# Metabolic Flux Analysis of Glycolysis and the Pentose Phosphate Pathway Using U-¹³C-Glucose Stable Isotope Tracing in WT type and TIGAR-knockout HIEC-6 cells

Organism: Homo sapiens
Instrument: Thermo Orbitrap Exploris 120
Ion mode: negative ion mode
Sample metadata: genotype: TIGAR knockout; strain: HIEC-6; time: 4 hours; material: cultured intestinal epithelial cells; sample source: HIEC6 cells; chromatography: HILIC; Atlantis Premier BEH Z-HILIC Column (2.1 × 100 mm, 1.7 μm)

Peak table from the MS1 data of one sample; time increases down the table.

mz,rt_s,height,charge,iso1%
263.2508,23,3.2e5,-,-
284.2464,23,3.0e5,-,-
312.2544,23,2.9e5,-,-
411.2389,23,2.9e5,-,-
854.5914,23,2.9e5,-,-
296.2989,23,2.8e5,-,-
268.2764,23,2.7e5,-,-
321.2200,23,2.6e5,-,-
85.0043,23,2.3e5,-,-
746.5330,23,2.2e5,-,-
254.9565,23,1.8e5,-,-
121.0295,23,1.8e5,-,-
618.5465,23,1.8e5,-,-
269.2710,24,1.1e6,-,-
533.4551,24,1.0e6,1,36
267.2642,24,1.0e6,-,-
838.5603,24,9.8e5,1,67
771.5377,24,8.2e5,-,-
184.9843,24,6.9e5,-,-
772.5270,24,6.8e5,1,41
422.3275,24,6.3e5,-,-
158.0612,24,5.9e5,-,-
793.5706,24,5.8e5,1,54
267.2732,24,5.6e5,-,-
790.5390,24,4.8e5,-,-
335.2206,24,3.6e5,-,-
559.4707,24,3.0e5,-,-
822.6044,24,2.6e5,-,-
255.5091,24,2.6e5,-,-
813.5475,24,2.6e5,-,-
433.3323,24,2.4e5,-,-
848.5813,24,2.4e5,1,84
90.7312,24,1.7e5,-,-
840.5761,24,1.6e6,1,56
746.5131,24,1.1e6,1,65
748.5287,24,1.1e6,1,54
762.5290,24,7.8e5,1,44
804.5759,24,6.4e5,1,54
768.5183,24,6.1e5,-,-
353.2098,24,5.7e5,-,-
830.5918,24,5.4e5,-,-
824.5809,24,4.8e5,-,-
355.2505,24,4.4e5,-,-
850.5962,24,4.3e5,-,-
847.6180,24,4.3e5,1,68
431.1946,24,4.0e5,-,-
323.1688,24,3.6e5,-,-
193.0870,24,3.4e5,-,-
697.3916,24,2.8e5,-,-
100.9336,24,2.5e5,-,-
786.5286,24,2.4e5,-,-
345.2435,24,2.3e5,-,-
120.0316,24,2.3e5,-,-
489.2129,24,2.1e5,-,-
393.1715,24,1.8e5,-,-
764.5230,24,8.7e5,-,-
722.5340,24,8.5e5,1,49
789.5480,24,6.1e5,-,-
152.0354,24,5.0e5,-,-
762.5076,24,5.0e5,1,47
796.5491,24,4.9e5,1,53
239.2017,24,4.5e5,-,-
774.5440,24,3.9e5,1,50
846.6160,24,3.5e5,-,-
149.0096,24,3.4e5,-,-
801.5760,24,2.8e5,-,-
461.2939,24,2.4e5,-,-
434.2368,24,2.2e5,-,-
580.2677,24,2.2e5,-,-
736.4927,24,1.8e5,-,-
770.5342,24,1.8e6,-,-
356.2628,24,1.3e6,1,22
722.5127,24,8.8e5,1,36
788.5234,24,8.7e5,1,47
249.1861,24,8.5e5,1,23
764.5443,24,7.2e5,1,31
165.0409,24,7.1e5,-,-
821.6020,24,5.3e5,-,-
357.1496,24,5.3e5,-,-
843.5929,24,4.9e5,-,-
432.1926,24,4.7e5,-,-
812.5446,24,3.9e5,-,-
299.0264,24,3.0e5,-,-
419.2392,24,2.7e5,-,-
556.2679,24,2.3e5,-,-
238.0721,24,2.0e5,-,-
326.2701,24,2.0e5,-,-
313.1917,24,1.9e5,-,-
665.4383,24,1.9e5,-,-
365.1393,25,1.6e6,1,30
354.2472,25,1.5e6,-,-
690.4504,25,1.3e6,1,32
251.2016,25,1.0e6,1,17
299.2592,25,1.0e6,-,-
225.1860,25,9.9e5,1,19
295.2280,25,7.5e5,-,-
149.0608,25,6.2e5,-,-
283.1105,25,5.9e5,-,-
309.2048,25,5.2e5,-,-
742.5390,25,3.6e5,1,51
